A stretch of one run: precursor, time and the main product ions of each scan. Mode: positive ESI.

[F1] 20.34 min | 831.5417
831.5418,100
765.5361,5
764.4537,6
763.4484,9
604.5380,6

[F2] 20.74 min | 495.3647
495.3654,100
226.9512,13
158.9638,6

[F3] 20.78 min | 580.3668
580.3669,100

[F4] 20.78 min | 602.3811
602.3801,100
265.9619,6
226.9505,4

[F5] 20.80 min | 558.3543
558.3546,100
226.9502,4

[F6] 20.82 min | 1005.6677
1005.6665,100

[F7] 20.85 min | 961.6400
961.6405,100

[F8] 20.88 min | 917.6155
917.6149,100

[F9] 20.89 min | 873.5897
873.5894,100

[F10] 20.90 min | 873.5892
873.5886,100
226.9519,4

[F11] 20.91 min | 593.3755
593.3742,100

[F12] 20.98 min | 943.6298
943.6304,100

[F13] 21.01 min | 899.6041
899.6049,100
763.4457,5
762.5004,4

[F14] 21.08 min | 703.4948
703.4948,100
362.9256,4
294.9383,4
226.9512,23
90.9766,8

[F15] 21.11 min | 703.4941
703.4943,100
362.9261,3
294.9403,1
226.9514,13
90.9767,5

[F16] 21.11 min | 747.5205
747.5204,100

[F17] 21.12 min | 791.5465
791.5470,100

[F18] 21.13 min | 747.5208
747.5208,100
745.5063,1

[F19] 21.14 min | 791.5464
791.5468,100
72.0808,2

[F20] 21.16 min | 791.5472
791.5468,100
507.2777,1

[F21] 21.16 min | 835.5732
835.5721,100
833.5564,2
430.9136,2
362.9249,2
226.9517,3
90.9762,2

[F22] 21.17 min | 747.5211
747.5208,100
745.5029,3

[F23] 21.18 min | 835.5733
835.5731,100
551.3042,1
430.9127,1
362.9261,1
226.9512,3
90.9767,2

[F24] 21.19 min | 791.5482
791.5476,100
789.5262,1

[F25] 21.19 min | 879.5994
879.5994,100
226.9511,2
90.9766,2

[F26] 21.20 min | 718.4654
718.4649,100
716.9589,5
716.4575,7
578.5217,6
577.5176,24
576.5053,11
575.5020,30
436.2107,11
166.9753,15
81.0697,4

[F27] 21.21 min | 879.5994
879.5991,100
265.9616,1
226.9523,2

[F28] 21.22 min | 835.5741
835.5740,100
833.5541,2
430.9146,2
362.9254,2
294.9382,1
226.9514,2
90.9765,2

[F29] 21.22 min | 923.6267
923.6258,100
921.6084,2
719.4696,3
718.4656,7
166.9743,5
90.9766,3

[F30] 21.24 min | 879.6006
879.5993,100
877.5827,2
595.3271,1
226.9514,2
90.9766,1

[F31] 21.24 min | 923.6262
923.6262,100
921.6100,2
719.4653,2
718.4656,3
639.3553,1
166.9752,2

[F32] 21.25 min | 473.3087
473.3451,5
473.3077,100

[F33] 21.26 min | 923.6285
923.6276,100
921.6076,2
719.4719,1
718.4651,3
639.3549,1
226.9520,1
166.9746,2

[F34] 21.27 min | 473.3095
473.3445,6
473.3086,100
472.3019,2

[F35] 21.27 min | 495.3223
495.3217,100
226.9515,4
158.9646,1
90.9765,2

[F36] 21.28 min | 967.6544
967.6533,100
965.6332,4
226.9515,3
90.9768,2

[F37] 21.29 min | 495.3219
495.3208,100
226.9518,5
158.9639,2
90.9767,1

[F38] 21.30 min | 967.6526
967.6523,100
965.6341,3
763.4490,2
683.3796,2

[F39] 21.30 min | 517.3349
517.3693,5
517.3345,100
516.8281,4
516.3273,7

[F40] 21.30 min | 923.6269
923.6266,100
921.6100,9
719.4714,6
718.4647,12
166.9745,9

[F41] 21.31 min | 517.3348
517.3353,100
311.2959,1

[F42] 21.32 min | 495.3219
495.3213,100
226.9521,5
90.9767,2

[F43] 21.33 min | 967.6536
967.6532,100
965.6366,4
226.9515,4

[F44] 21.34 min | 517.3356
517.3351,100
311.2955,1

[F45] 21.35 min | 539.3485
539.3481,100
265.9631,7
226.9526,3
200.9532,2
129.9875,3

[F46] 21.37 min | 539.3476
539.3481,100
311.2954,1
265.9627,4
226.9518,2
200.9530,1
129.9876,1

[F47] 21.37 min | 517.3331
517.3703,4
517.3345,100
516.8289,2
516.3280,2

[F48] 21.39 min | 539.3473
539.3480,100
311.2948,2
265.9629,5
226.9517,1
200.9532,2
129.9871,2
90.9768,2

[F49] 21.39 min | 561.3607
561.3970,5
561.3612,100
560.8522,3

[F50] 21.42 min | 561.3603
561.3611,100
311.2968,2

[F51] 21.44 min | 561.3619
561.3604,100
311.2945,2

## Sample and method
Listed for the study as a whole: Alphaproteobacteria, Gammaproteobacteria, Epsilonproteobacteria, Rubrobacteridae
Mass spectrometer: maXis
Extract: acetone extract of biomass
Material: bacterial cells
Method: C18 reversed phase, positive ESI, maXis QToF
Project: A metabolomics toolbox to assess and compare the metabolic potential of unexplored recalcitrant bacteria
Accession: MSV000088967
